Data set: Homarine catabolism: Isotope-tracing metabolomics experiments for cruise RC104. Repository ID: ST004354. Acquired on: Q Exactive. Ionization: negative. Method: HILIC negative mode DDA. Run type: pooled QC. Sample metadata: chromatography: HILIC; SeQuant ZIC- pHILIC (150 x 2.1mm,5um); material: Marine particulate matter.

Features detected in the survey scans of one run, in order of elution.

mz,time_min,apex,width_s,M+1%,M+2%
211.0666,23.26,1.7e4,18,-,-
270.0655,23.28,3.2e4,44,-,-
136.9783,23.28,3.0e4,55,-,-
114.9851,23.30,1.9e4,28,-,-
181.0610,23.30,1.6e4,9,-,-
248.9650,23.31,3.1e4,36,-,-
192.9755,23.31,1.8e4,65,-,-
92.9586,23.31,1.6e4,48,-,-
158.0546,23.31,1.5e4,12,-,-
168.9602,23.31,1.4e4,13,-,-
164.9385,23.33,3.8e4,30,-,-
222.9294,23.33,3.6e4,20,-,-
261.9129,23.33,3.4e4,11,-,-
61.0088,23.33,1.6e4,10,-,-
156.9384,23.33,1.5e4,11,-,-
76.9967,23.35,2.7e4,30,-,-
158.0714,23.35,2.6e4,14,-,-
196.0622,23.35,2.5e4,17,-,-
114.0548,23.35,2.4e4,8,-,-
211.0619,23.35,2.3e4,28,-,-
179.0930,23.35,1.6e4,13,-,-
233.0675,23.35,1.3e4,17,-,-
148.0142,23.37,2.8e4,11,-,-
174.0300,23.37,2.8e4,6,-,-
240.0888,23.37,2.7e4,11,-,-
61.0040,23.37,2.1e4,13,-,-
134.0542,23.37,1.9e4,10,-,-
135.9815,23.39,4.3e4,50,-,-
195.0879,23.39,2.3e4,16,-,-
186.0665,23.39,2.3e4,12,-,-
231.0882,23.39,1.8e4,12,-,-
249.9658,23.39,1.8e4,22,-,-
106.0158,23.41,2.8e4,17,-,-
208.9493,23.43,3.6e4,21,-,-
157.0109,23.43,2.9e4,18,-,-
198.0514,23.43,1.6e4,21,-,-
228.0695,23.46,2.4e4,44,-,-
155.0353,23.46,2.0e4,8,-,-
109.0507,23.48,2.1e4,11,-,-
136.9485,23.48,1.7e4,21,-,-
112.9843,23.49,2.7e4,57,-,-
229.0727,23.49,1.5e4,7,-,-
259.0946,23.51,2.9e4,17,-,-
161.0540,23.51,2.4e4,8,-,-
82.0479,23.51,1.9e4,11,-,-
215.9931,23.51,1.9e4,11,-,-
141.9835,23.51,1.7e4,15,-,-
132.0385,23.53,3.1e4,26,-,-
123.0664,23.53,2.7e4,32,-,-
126.0548,23.53,2.0e4,8,-,-
130.0498,23.53,1.9e4,11,-,-
202.0617,23.53,1.8e4,12,-,-
123.7223,23.53,1.7e4,12,-,-
61.0158,23.56,5.5e4,11,-,-
134.9598,23.56,4.6e4,21,-,-
211.2790,23.56,3.9e4,13,-,-
119.0477,23.56,3.1e4,19,-,-
116.9583,23.56,2.0e4,24,-,-
243.0996,23.56,2.0e4,20,-,-
106.0159,23.59,4.7e4,11,-,-
174.9402,23.59,3.2e4,40,-,-
211.9117,23.59,2.4e4,9,-,-
121.0143,23.59,2.2e4,8,-,-
61.0134,23.59,1.9e4,14,-,-
95.0319,23.59,1.8e4,12,-,-
110.0364,23.65,3.5e4,18,-,-
230.1043,23.65,3.2e4,38,-,-
116.0191,23.65,3.0e4,7,-,-
140.0535,23.65,2.9e4,13,-,-
218.1044,23.65,2.5e4,20,-,-
123.0318,23.65,2.2e4,7,-,-
212.2364,23.65,2.1e4,12,-,-
110.0711,23.65,2.1e4,6,-,-
181.0358,23.65,1.7e4,9,-,-
125.0457,23.65,1.7e4,7,-,-
107.0367,23.67,5.6e4,38,-,-
90.0183,23.67,3.1e4,17,-,-
190.0808,23.67,2.1e4,35,-,-
150.9585,23.69,4.6e4,22,-,-
107.0602,23.69,3.0e4,26,-,-
117.0292,23.69,3.0e4,9,-,-
64.0053,23.69,2.7e4,14,-,-
193.0359,23.69,2.7e4,9,-,-
149.0822,23.69,2.1e4,18,-,-
141.9835,23.70,3.1e4,7,-,-
146.0237,23.70,2.7e4,48,-,-
212.1324,23.70,2.7e4,21,-,-
117.0031,23.70,2.6e4,8,-,-
160.0142,23.70,1.9e4,12,-,-
111.0381,23.73,3.8e4,21,-,-
174.0299,23.73,3.6e4,24,-,-
147.0383,23.73,3.0e4,6,-,-
61.0083,23.73,2.5e4,8,-,-
227.0571,23.73,2.1e4,19,-,-
61.0359,23.75,4.6e4,23,-,-
102.9874,23.75,4.2e4,56,-,-
97.0111,23.75,4.1e4,14,-,-
155.0353,23.75,3.1e4,18,-,-
132.0304,23.75,2.8e4,12,-,-
89.0344,23.75,2.3e4,9,-,-
